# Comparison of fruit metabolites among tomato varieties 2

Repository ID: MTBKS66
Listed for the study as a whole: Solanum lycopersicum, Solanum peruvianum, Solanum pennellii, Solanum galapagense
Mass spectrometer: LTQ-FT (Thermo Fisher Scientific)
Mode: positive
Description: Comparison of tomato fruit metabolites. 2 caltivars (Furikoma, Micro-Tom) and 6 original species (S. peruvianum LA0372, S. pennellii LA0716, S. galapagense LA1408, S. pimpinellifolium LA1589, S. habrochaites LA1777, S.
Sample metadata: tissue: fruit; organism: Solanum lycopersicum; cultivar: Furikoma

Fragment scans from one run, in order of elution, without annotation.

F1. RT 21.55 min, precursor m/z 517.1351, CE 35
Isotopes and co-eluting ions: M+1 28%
(499.0909, 1000), (163.1442, 29), (337.1666, 21)

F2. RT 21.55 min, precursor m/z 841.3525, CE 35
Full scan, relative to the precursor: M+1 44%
(679.2485, 1000), (647.2277, 323), (809.1831, 297), (522.1102, 106), (678.6463, 82), (791.2768, 68), (773.3308, 68), (643.1516, 51), (464.2165, 50), (629.2183, 46)

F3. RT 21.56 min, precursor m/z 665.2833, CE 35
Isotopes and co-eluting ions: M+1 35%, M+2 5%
(647.1927, 1000), (621.1973, 508), (464.1563, 487), (508.0570, 153), (629.1865, 140), (585.2805, 137), (603.1636, 63), (315.1738, 45), (490.2244, 45), (299.1306, 40)

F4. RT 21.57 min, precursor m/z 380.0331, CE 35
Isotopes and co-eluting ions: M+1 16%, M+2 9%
(311.9133, 1000)

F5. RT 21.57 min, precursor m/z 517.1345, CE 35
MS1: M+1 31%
(499.0778, 1000), (163.1166, 25), (369.2704, 24), (370.2424, 22)

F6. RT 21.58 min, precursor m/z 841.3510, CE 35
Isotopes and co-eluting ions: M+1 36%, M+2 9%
(679.1621, 1000), (647.2389, 427), (809.1559, 270), (522.0866, 106), (823.1330, 72), (629.1183, 59), (464.2291, 53), (773.1835, 52), (791.3079, 46), (643.3054, 39)

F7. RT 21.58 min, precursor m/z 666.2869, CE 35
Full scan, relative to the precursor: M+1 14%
(648.1887, 1000), (622.3068, 514), (465.2588, 396), (630.1855, 148), (586.2238, 136), (464.1792, 131), (509.0465, 124), (604.1424, 83), (621.5952, 65), (491.2026, 54)

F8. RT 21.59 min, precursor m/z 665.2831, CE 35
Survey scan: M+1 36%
(647.3010, 1000), (621.2172, 508), (464.2443, 487), (508.0178, 147), (585.2077, 121), (629.2599, 108), (603.2637, 63), (315.1455, 63), (490.2125, 59), (401.1506, 43)

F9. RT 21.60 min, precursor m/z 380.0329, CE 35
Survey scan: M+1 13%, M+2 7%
(311.9051, 1000)

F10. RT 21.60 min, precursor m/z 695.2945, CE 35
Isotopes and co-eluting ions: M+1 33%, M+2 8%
(677.0968, 1000), (645.1520, 315), (663.1236, 115), (520.1165, 88), (538.1918, 56), (627.2164, 55), (506.1165, 50), (488.2056, 30), (462.1073, 27)

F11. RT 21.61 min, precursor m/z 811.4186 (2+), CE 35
(736.7887, 1000), (680.1911, 534), (737.5485, 367), (1165.5642, 185), (788.3412, 178), (723.0695, 177), (680.9714, 154), (666.4697, 154), (793.5520, 120), (1222.4507, 91)

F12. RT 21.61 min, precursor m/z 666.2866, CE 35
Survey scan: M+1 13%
(648.1425, 1000), (622.2595, 471), (465.2145, 366), (586.1505, 140), (630.2175, 131), (509.0560, 118), (464.1630, 105), (604.2532, 91), (621.4576, 40), (316.2604, 38)

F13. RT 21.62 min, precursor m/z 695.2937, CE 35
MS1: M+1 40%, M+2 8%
(677.2628, 1000), (645.1940, 415), (663.2832, 106), (520.2001, 98), (676.6351, 87), (627.2396, 59), (506.0742, 58), (538.1345, 35), (462.1327, 30), (488.2113, 27)

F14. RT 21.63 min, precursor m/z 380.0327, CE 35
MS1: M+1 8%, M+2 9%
(311.8860, 1000)

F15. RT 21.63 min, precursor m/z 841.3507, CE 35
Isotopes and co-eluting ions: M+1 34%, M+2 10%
(679.1445, 1000), (647.2233, 408), (809.3206, 270), (522.3013, 144), (773.2415, 74), (791.1993, 64), (464.1692, 55), (629.2214, 54), (490.1107, 49), (643.1435, 43)

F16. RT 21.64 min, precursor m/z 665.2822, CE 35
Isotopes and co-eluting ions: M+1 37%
(647.2708, 1000), (621.1860, 530), (464.2222, 488), (507.9944, 156), (585.2606, 127), (629.1172, 127), (603.1592, 85), (315.2704, 80), (401.2273, 63), (490.2083, 63)

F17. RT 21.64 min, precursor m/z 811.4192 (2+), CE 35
(736.7690, 1000), (680.2228, 542), (737.5815, 415), (788.4841, 237), (1165.5454, 222), (680.9988, 186), (722.8178, 150), (666.1166, 137), (1066.5090, 90), (1222.4763, 83)

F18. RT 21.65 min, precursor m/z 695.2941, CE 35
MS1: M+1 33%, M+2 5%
(677.1406, 1000), (645.1379, 371), (663.3011, 132), (520.1339, 88), (505.9803, 63), (627.1450, 45), (488.2574, 40), (538.2665, 35), (462.2120, 32), (641.2070, 31)

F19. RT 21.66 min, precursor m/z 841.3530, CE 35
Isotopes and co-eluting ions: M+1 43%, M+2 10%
(679.2169, 1000), (647.2619, 412), (809.2300, 284), (522.2291, 115), (464.2268, 67), (773.2544, 60), (490.2377, 47), (643.1771, 47), (629.1368, 46), (508.0986, 35)

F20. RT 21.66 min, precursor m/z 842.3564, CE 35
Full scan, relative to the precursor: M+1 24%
(680.2269, 1000), (810.2477, 487), (648.1723, 482), (679.3502, 279), (523.2148, 127), (647.3226, 109), (774.2099, 101), (644.0571, 91), (792.2225, 75), (465.3198, 72)

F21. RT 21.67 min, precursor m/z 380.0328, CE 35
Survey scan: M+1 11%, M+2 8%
(311.9282, 1000)

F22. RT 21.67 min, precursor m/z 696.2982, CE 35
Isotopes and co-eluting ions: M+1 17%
(678.1542, 1000), (646.2850, 251), (664.3246, 138), (521.1315, 93), (628.0709, 66), (645.5745, 58), (660.1432, 44), (506.9867, 36), (539.1121, 27), (642.1315, 27)

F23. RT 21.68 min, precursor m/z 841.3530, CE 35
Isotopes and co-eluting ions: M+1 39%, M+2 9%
(679.1611, 1000), (647.1761, 428), (809.2196, 242), (522.2067, 127), (464.2988, 61), (773.1530, 55), (643.0950, 53), (629.3076, 51), (490.2244, 48), (791.2773, 41)

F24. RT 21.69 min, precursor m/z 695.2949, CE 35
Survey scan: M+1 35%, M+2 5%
(677.1375, 1000), (645.1722, 350), (663.1905, 144), (520.1071, 81), (506.0161, 54), (538.1522, 47), (627.1542, 42), (462.0314, 34), (488.0877, 27), (659.0300, 24)

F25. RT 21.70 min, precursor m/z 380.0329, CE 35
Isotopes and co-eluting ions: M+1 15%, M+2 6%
(311.9274, 1000)

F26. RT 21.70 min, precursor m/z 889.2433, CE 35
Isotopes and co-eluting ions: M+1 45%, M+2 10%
(303.1580, 1000), (581.0605, 772), (743.0439, 742), (345.1525, 270), (465.1097, 260), (726.9592, 260), (871.2394, 235), (369.1053, 224), (489.1739, 178), (611.1443, 176)

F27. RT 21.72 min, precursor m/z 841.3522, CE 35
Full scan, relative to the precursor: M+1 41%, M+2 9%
(679.1743, 1000), (647.1689, 422), (809.2151, 266), (522.1384, 139), (464.2864, 64), (773.2422, 61), (629.2756, 60), (508.0803, 47), (791.2062, 46), (490.1567, 45)

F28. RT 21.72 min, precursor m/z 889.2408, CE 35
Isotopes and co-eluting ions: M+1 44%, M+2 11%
(303.1196, 1000), (743.0941, 558), (581.1547, 344), (345.1251, 297), (465.1658, 252), (726.9737, 221), (449.0400, 212), (870.8895, 201), (425.0242, 195), (489.1065, 154)

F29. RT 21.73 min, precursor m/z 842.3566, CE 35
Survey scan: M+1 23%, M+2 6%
(680.2457, 1000), (648.2870, 464), (810.3597, 373), (679.3029, 329), (523.1824, 158), (647.3337, 123), (465.2608, 81), (774.2101, 77), (792.1160, 75), (508.7090, 69)

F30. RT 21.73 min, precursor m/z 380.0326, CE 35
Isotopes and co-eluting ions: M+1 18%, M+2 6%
(311.9942, 1000)

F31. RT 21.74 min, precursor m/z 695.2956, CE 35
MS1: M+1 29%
(677.2585, 1000), (645.0679, 265), (663.3826, 121), (520.0767, 91), (659.2446, 68), (538.2543, 56), (597.6402, 49), (488.2096, 41), (627.1497, 35), (609.2546, 32)

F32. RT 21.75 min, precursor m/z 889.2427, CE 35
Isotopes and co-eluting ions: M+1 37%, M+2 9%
(303.1732, 1000), (742.8539, 368), (580.9420, 308), (464.9296, 210), (610.9754, 168), (345.0588, 164), (653.1549, 158), (424.9379, 152), (448.9630, 141), (870.4979, 128)

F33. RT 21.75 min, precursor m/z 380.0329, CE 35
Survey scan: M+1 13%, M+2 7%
(311.8947, 1000)

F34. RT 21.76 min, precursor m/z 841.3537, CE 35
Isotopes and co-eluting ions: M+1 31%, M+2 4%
(679.2603, 1000), (647.1998, 427), (809.1718, 290), (522.1586, 148), (643.2455, 66), (773.2145, 65), (464.2596, 59), (791.3627, 50), (629.2672, 47), (490.2457, 34)

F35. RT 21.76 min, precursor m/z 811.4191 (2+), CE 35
(736.7829, 1000), (680.2580, 538), (788.5807, 342), (737.4710, 323), (1165.5190, 215), (680.9936, 181), (722.8572, 167), (666.1592, 133), (1222.5642, 95), (1164.5988, 86)

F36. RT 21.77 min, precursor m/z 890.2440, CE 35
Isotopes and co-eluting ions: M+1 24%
(303.0580, 1000), (872.1440, 775), (582.0255, 763), (346.3744, 581), (816.8172, 488), (450.2959, 474), (743.8404, 460), (807.8705, 405), (802.8262, 393), (465.9953, 382)

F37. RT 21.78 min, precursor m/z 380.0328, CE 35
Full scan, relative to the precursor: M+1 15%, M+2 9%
(311.8865, 1000)

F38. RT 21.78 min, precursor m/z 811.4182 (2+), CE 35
(736.9312, 1000), (680.4805, 394), (788.3340, 137), (1165.5095, 135), (666.2346, 108), (722.8452, 94), (793.6321, 87), (1164.4622, 87), (679.7878, 86), (789.0982, 82)

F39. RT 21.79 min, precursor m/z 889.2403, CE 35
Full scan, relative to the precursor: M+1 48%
(303.1316, 1000), (425.0604, 740), (742.8633, 599), (345.0617, 458), (610.9985, 359), (871.2745, 326), (870.4078, 310), (398.9848, 305), (839.8917, 271), (726.9949, 235)

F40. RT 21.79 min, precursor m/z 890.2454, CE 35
(303.2210, 1000), (654.1552, 284), (868.2975, 274), (836.7804, 260), (872.4391, 248), (854.1875, 232), (500.1249, 168), (674.5915, 164), (821.8210, 164), (846.5478, 153)

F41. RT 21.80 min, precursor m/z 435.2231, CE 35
(273.0453, 1000), (188.0526, 685), (189.1220, 463), (272.1608, 444), (303.1001, 425), (417.1416, 404), (271.1090, 317), (288.3144, 205), (287.1705, 199), (398.9417, 177)

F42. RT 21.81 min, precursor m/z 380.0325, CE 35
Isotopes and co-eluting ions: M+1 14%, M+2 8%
(311.8996, 1000)

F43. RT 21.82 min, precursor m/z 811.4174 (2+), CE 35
(736.7195, 1000), (680.2211, 486), (737.4438, 431), (788.4932, 238), (1165.5486, 234), (680.9344, 219), (722.8541, 161), (666.2064, 110), (793.6934, 92), (1164.5461, 91)

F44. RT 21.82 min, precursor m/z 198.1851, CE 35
(97.0420, 1000), (83.0768, 822), (107.0444, 483), (69.0328, 421), (95.0908, 368), (93.1188, 363), (114.1552, 326), (125.1648, 204), (180.1985, 174), (163.2044, 140)

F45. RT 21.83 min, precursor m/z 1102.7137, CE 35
(666.2257, 1000), (665.2042, 807), (1084.4287, 514), (1044.3889, 259), (648.4204, 254), (647.4792, 213), (486.2157, 169), (892.4221, 121), (971.3252, 92), (485.2805, 91)

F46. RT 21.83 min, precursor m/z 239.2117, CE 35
(221.1576, 1000), (197.0959, 726), (132.9460, 398), (198.1356, 257), (229.7965, 248), (211.2358, 236), (204.0441, 233), (139.0499, 225), (171.2189, 210), (222.1687, 210)

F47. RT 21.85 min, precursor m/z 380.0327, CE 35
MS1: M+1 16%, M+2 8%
(311.9914, 1000)

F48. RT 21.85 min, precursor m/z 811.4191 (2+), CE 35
(736.7598, 1000), (680.2357, 579), (737.4865, 347), (788.4910, 200), (1165.5325, 191), (680.9872, 140), (722.7737, 124), (666.2574, 115), (1222.5159, 76), (1164.4795, 72)

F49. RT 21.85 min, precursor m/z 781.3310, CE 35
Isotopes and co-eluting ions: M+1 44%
(658.1968, 1000), (632.1450, 820), (479.1496, 813), (315.1611, 619), (619.1522, 438), (523.1603, 346), (628.1476, 267), (763.2224, 267), (317.2769, 251), (468.2344, 211)

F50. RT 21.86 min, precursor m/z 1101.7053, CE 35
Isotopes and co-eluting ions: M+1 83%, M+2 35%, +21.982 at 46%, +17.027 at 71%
(666.3535, 1000), (665.2654, 865), (1084.4729, 650), (648.3878, 363), (1044.5786, 253), (485.2650, 215), (647.3177, 213), (486.2675, 170), (608.4305, 144), (892.4784, 128)

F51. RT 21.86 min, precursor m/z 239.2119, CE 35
(221.2289, 1000), (133.0572, 868), (197.0550, 618), (223.1523, 415), (203.0593, 357), (193.1150, 303), (167.1325, 271), (198.1915, 211), (159.0795, 200), (210.8678, 193)

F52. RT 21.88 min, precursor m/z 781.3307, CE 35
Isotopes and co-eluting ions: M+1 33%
(658.2792, 1000), (479.2051, 894), (632.1020, 888), (315.2007, 626), (619.1390, 518), (628.2926, 324), (523.1334, 318), (317.2483, 260), (763.2306, 225), (468.1747, 223)

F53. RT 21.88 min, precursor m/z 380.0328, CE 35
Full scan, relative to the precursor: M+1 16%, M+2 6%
(311.9500, 1000)

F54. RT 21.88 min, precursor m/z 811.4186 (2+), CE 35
(736.9146, 1000), (680.2669, 381), (1165.5452, 136), (788.3286, 123), (722.8590, 104), (666.2552, 89), (681.0334, 79), (793.6091, 77), (1164.4797, 58), (1066.5090, 58)

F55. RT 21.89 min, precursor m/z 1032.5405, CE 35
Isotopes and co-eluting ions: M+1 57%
(1014.4615, 1000), (900.4572, 103), (576.4828, 97), (414.3638, 85), (396.4273, 70), (870.4078, 46), (378.4373, 33), (882.5605, 28), (558.4594, 24)

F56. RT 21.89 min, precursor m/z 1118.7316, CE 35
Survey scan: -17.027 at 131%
(668.5543, 1000), (1096.1458, 859), (956.6238, 842), (383.4083, 746), (1100.1779, 617), (851.6177, 590), (1032.4232, 549), (614.6896, 363), (942.4771, 345), (1058.2476, 330)

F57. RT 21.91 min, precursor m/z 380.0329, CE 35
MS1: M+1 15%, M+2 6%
(311.9750, 1000)

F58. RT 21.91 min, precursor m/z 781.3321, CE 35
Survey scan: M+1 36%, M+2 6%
(658.1681, 1000), (479.2010, 785), (632.1130, 753), (315.1464, 543), (619.1572, 464), (763.3515, 269), (628.1818, 252), (523.2344, 252), (317.1661, 184), (496.1562, 162)

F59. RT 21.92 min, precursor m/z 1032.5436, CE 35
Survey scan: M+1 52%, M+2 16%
(1014.4966, 1000), (900.4561, 111), (576.4980, 93), (396.3736, 92), (414.2895, 89), (378.4365, 41), (870.4989, 40), (558.4038, 26), (1015.3988, 23), (882.4778, 22)

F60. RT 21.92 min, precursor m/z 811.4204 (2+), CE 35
(737.0813, 1000), (680.3892, 620), (736.4746, 286), (788.4842, 248), (1165.5275, 170), (793.6859, 126), (666.1924, 120), (722.9836, 114), (1164.4517, 90), (1222.5586, 71)

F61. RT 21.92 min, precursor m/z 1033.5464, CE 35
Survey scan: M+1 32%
(1015.4510, 1000), (901.4915, 79), (577.4382, 61), (414.3434, 42), (415.4323, 41), (576.4542, 35), (396.4109, 31), (397.4810, 30), (559.4451, 28), (871.5538, 28)

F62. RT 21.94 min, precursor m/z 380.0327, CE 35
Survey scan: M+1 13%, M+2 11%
(311.8875, 1000)

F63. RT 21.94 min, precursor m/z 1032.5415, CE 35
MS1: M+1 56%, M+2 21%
(1014.4622, 1000), (414.4726, 111), (576.4224, 102), (900.5366, 99), (396.3378, 69), (870.4751, 42), (558.4001, 30)

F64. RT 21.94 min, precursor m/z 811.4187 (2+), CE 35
(736.9367, 1000), (680.4232, 465), (1165.5255, 141), (666.4848, 109), (788.2374, 106), (1164.5229, 76), (722.7884, 73), (793.5724, 67), (788.9749, 66), (737.9116, 58)

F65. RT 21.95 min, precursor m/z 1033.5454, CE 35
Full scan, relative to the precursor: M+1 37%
(1015.4626, 1000), (901.5690, 74), (577.4069, 54), (414.4226, 49), (415.3804, 45), (871.4956, 43), (576.3517, 36), (397.3251, 35), (396.4484, 29), (559.5476, 24)

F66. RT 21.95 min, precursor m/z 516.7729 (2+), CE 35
(308.1916, 1000), (426.1309, 162), (553.4090, 154), (499.1255, 139), (401.3039, 132), (540.9309, 101), (498.1813, 100), (215.2423, 81), (500.2332, 77), (179.0519, 75)

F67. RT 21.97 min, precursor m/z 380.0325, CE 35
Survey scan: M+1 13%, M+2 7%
(311.9495, 1000)

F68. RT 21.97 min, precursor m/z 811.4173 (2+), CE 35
(736.7654, 1000), (680.2349, 476), (737.4819, 344), (788.5056, 268), (1165.5186, 191), (681.0523, 174), (722.8181, 150), (666.2000, 139), (1164.5017, 85), (794.0909, 80)

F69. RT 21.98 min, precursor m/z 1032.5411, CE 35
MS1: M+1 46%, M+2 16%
(1014.4425, 1000), (576.3763, 122), (414.4418, 110), (900.4196, 107), (396.4072, 52), (870.5903, 44), (558.4005, 41), (378.3256, 31), (738.3768, 25), (882.6006, 24)

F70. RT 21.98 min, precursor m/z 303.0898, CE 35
(149.1093, 1000), (284.9679, 476), (151.0571, 180), (147.0911, 104), (165.1102, 74), (131.0740, 65), (148.0843, 61), (107.0734, 52), (213.0984, 36), (197.0539, 30)

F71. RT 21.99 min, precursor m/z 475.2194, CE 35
(415.3631, 1000), (414.3724, 625), (457.2086, 158), (385.3822, 97), (386.4259, 97), (226.9522, 57), (439.1958, 30), (430.1786, 27), (273.2993, 27), (413.4057, 26)

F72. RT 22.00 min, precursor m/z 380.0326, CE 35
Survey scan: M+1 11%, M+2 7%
(311.8838, 1000)

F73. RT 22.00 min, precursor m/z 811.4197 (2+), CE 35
(736.9766, 1000), (680.4957, 335), (788.3218, 159), (1165.5112, 141), (793.7216, 109), (722.7844, 82), (666.2094, 78), (679.8265, 74), (788.9779, 70), (1164.5222, 60)

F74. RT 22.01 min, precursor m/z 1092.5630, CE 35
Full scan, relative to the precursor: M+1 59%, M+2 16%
(1032.4640, 1000), (1074.5439, 79), (1014.5011, 20)

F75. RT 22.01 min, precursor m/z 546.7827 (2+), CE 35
(736.6625, 1000), (497.7097, 768), (533.7812, 643), (533.1694, 560), (534.6076, 552), (583.0191, 549), (498.3864, 519), (525.1271, 499), (404.9552, 409), (808.5485, 396)

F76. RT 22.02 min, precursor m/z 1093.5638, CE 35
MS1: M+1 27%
(1033.4507, 1000), (1032.8269, 199), (1075.4536, 105)

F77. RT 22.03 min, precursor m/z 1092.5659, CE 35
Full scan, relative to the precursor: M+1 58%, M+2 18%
(1032.4412, 1000), (1074.4795, 88), (1014.4716, 26)

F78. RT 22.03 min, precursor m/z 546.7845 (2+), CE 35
(533.5903, 1000), (498.3792, 792), (534.6931, 618), (736.6805, 426), (642.7361, 400), (472.3908, 390), (405.0016, 383), (680.3507, 383), (745.0510, 304), (809.3354, 293)

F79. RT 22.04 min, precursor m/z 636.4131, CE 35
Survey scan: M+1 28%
(576.3604, 1000), (547.2299, 100), (618.5068, 46), (435.1665, 29)

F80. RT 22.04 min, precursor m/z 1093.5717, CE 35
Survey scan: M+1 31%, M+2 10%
(1033.4883, 1000), (1032.7693, 177), (1075.4905, 102)

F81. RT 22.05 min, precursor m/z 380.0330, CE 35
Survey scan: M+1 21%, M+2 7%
(311.9225, 1000)

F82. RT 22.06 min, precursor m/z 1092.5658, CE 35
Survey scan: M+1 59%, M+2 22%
(1032.4464, 1000), (1074.4651, 90)

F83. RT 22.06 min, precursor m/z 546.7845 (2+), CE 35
(534.7022, 1000), (533.4429, 965), (736.9909, 938), (472.3068, 516), (582.9395, 465), (642.3138, 448), (405.0212, 372), (498.3194, 370), (497.7007, 353), (808.3605, 281)

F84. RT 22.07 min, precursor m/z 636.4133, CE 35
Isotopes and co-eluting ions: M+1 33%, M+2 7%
(576.3475, 1000), (547.2467, 111), (618.5223, 42), (435.3079, 34)

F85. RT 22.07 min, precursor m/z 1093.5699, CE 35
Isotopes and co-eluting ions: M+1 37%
(1033.5070, 1000), (1032.8969, 258), (1075.4556, 111), (1015.7363, 25)

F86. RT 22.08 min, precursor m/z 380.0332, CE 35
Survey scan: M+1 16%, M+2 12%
(311.9509, 1000)

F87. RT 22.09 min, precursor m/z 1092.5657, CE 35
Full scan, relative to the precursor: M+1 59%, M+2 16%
(1032.4165, 1000), (1074.5183, 77)

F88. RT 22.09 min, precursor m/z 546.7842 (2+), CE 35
(497.9271, 1000), (533.4726, 982), (736.7393, 917), (534.5188, 618), (642.2341, 562), (582.8770, 501), (472.3516, 347), (484.2023, 344), (571.2365, 338), (404.7452, 338)

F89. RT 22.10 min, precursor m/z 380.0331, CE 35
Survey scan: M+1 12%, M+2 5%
(311.9536, 1000)

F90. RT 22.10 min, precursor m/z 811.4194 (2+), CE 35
(736.7320, 1000), (680.2731, 600), (737.4809, 341), (788.4843, 246), (1165.4849, 188), (666.1570, 132), (681.0129, 126), (794.0444, 115), (722.7703, 114), (1222.5748, 81)

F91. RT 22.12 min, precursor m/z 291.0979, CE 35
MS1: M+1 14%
(273.0921, 1000), (245.1750, 230), (247.1380, 50), (188.1796, 49), (130.1499, 34), (229.1282, 26)

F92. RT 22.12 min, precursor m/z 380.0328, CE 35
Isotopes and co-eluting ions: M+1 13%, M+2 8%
(311.9576, 1000)

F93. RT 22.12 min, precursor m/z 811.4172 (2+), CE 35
(736.8022, 1000), (680.2283, 444), (737.4896, 375), (1165.4612, 195), (681.0047, 167), (788.2862, 165), (722.7456, 110), (793.6329, 85), (723.4432, 81), (789.0827, 79)

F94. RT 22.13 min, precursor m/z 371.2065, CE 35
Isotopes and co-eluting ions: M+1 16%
(353.2176, 1000), (296.2367, 789), (341.0292, 530), (327.1364, 478), (344.2997, 458), (339.2965, 395), (250.0725, 355), (308.9532, 251), (301.2787, 236), (182.1406, 231)

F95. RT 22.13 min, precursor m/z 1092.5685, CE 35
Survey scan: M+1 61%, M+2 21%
(1032.5203, 1000), (1074.5452, 80)

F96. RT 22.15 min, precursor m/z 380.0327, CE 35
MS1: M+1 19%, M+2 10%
(311.9573, 1000)

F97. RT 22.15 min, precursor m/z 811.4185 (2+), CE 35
(736.9332, 1000), (680.5330, 385), (1165.5291, 128), (788.3239, 127), (679.9063, 106), (723.0413, 99), (666.2339, 95), (793.5630, 93), (1164.5490, 77), (789.0670, 62)

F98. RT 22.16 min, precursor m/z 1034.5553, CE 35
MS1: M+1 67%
(1016.5544, 1000), (416.4866, 76), (902.4788, 71), (578.4698, 55), (398.4457, 44), (872.4585, 28), (1017.5413, 27)

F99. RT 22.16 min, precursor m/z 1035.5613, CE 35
(1017.4614, 1000), (903.5625, 51), (417.3928, 41), (416.3794, 30), (399.3956, 29), (579.3934, 27)

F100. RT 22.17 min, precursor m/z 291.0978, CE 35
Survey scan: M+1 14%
(273.0288, 1000), (245.0836, 254), (247.1544, 47), (188.1358, 43), (130.0885, 37), (229.1886, 34)
